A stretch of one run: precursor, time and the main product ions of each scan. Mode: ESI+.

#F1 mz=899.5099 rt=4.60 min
strong (>30%): 437.2145 485.2860
medium (5-30%): 438.2176
weak (<5%): 401.1935 486.2898

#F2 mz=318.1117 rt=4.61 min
strong (>30%): 272.0799
medium (5-30%): 254.0688 259.0595 273.0836 277.0850 290.0904 295.0956
weak (<5%): 229.0736 236.0571

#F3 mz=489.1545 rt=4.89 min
strong (>30%): 392.0651 448.1276
medium (5-30%): 336.0029 345.0155 374.0549 393.0680 449.1306
weak (<5%): 278.9817 334.9945 350.0546

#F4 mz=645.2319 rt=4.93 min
strong (>30%): 392.0653 448.1279
medium (5-30%): 336.0030 345.0157 393.0684 449.1305
weak (<5%): 177.0878 184.0730 207.0984 374.0553

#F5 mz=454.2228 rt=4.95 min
strong (>30%): 410.1927 454.2182
medium (5-30%): 411.1958
weak (<5%): 123.1140 173.0930 203.1060 226.0319 352.1508 396.1765 437.2704

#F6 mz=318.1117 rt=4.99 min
strong (>30%): 272.0800
medium (5-30%): 254.0691 273.0834 277.0853 290.0905 295.0956
weak (<5%): 149.1323 229.0740 236.0575 318.1119

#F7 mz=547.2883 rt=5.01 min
strong (>30%): 85.0646 113.0595 123.0801 283.1686 295.2045 407.2568 425.2675 471.2364 529.2783 547.2852

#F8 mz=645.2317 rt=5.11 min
strong (>30%): 392.0653 448.1277
medium (5-30%): 336.0029 345.0154 393.0681 449.1308
weak (<5%): 374.0549

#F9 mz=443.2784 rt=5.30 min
strong (>30%): 259.0593 407.2563 425.2666 443.2754
medium (5-30%): 81.0707 121.0645 311.1989 389.2454 408.2598 426.2694

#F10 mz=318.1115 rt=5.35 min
strong (>30%): 272.0798
medium (5-30%): 254.0689 273.0835 290.0902 295.0956
weak (<5%): 81.0697 236.0571 277.0855 313.1067 318.1118

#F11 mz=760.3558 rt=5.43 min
strong (>30%): 392.0653 448.1277
medium (5-30%): 184.0728 336.0030 345.0151 368.0776 393.0683 449.1308
weak (<5%): 348.1377 545.2421

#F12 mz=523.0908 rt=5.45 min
strong (>30%): 467.0284 523.0912
medium (5-30%): 362.0072 397.0231 411.0135 466.0207 468.0313 505.1050
weak (<5%): 345.0047 363.0137

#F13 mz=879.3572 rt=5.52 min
strong (>30%): 392.0650 448.1275 638.2258
medium (5-30%): 336.0027 393.0679 449.1305 537.2086 595.2075 639.2305 682.2516

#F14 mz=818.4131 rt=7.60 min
strong (>30%): 419.1741
medium (5-30%): 420.1782 577.2831 621.3085
weak (<5%): 622.3120

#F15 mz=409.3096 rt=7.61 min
strong (>30%): 69.0698 71.0854 83.0853 173.0957 391.2988
medium (5-30%): 57.0700 95.0853 199.1476 267.1736 335.1655

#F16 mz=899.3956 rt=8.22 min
strong (>30%): 412.1558 465.1306 609.2596 680.3087
medium (5-30%): 438.1434 440.1878 610.2625 637.2914 681.3114 899.3925

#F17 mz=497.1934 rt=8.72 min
strong (>30%): 240.0159 284.0421 412.1400 446.1459 456.1675 474.1774 497.1935
medium (5-30%): 217.0853 219.0673 307.0573

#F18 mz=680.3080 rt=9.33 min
strong (>30%): 412.1557 465.1306 609.2596
medium (5-30%): 364.0709 421.1404 438.1430 466.1335 610.2628 637.2909 680.3088

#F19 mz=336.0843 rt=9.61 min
strong (>30%): 229.9589 238.9955 313.0684 336.0844
medium (5-30%): 187.9848 211.0006 233.9901 257.0059 280.0220 295.0576

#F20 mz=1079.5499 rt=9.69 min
strong (>30%): 412.1558 465.1307 609.2595 637.2918 680.3086
medium (5-30%): 438.1426 610.2624 662.2986 681.3135 864.4329

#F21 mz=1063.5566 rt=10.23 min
strong (>30%): 364.0709 438.1432 448.1283 465.1306 499.2003 607.2449
medium (5-30%): 184.0730 336.0749 664.3143 866.4512

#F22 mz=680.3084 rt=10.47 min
strong (>30%): 412.1557 465.1306 609.2596
medium (5-30%): 421.1397 438.1444 453.1833 466.1333 610.2635 637.2898 680.3087

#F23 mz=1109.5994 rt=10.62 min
strong (>30%): 412.1555 465.1302 484.2124 501.2159 609.2583 680.3083 912.4902
medium (5-30%): 430.1658 637.2902 894.4805

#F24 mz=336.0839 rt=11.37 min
strong (>30%): 229.9588 238.9956
medium (5-30%): 187.9846 211.0007 233.9905 257.0055 280.0225 295.0565 313.0685 336.0837

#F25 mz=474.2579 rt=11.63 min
strong (>30%): 229.0678 474.2579
medium (5-30%): 62.9818 273.0581
weak (<5%): 173.0055 190.0834 241.0674 404.2153 430.2327 456.2491

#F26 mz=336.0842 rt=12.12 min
strong (>30%): 229.9588 238.9954 313.0684 336.0843
medium (5-30%): 232.8698 233.9900 272.8650 289.8781 290.8753 295.0576

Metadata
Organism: Alternaria
Mass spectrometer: Q Exactive
Method: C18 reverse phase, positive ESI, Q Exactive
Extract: ethyl acetate
Material: fungal culture extract
Time: 3 weeks
Project: Chemical and Genetic Fungal Diversity
Keywords: LCMS, ALTERNARIA
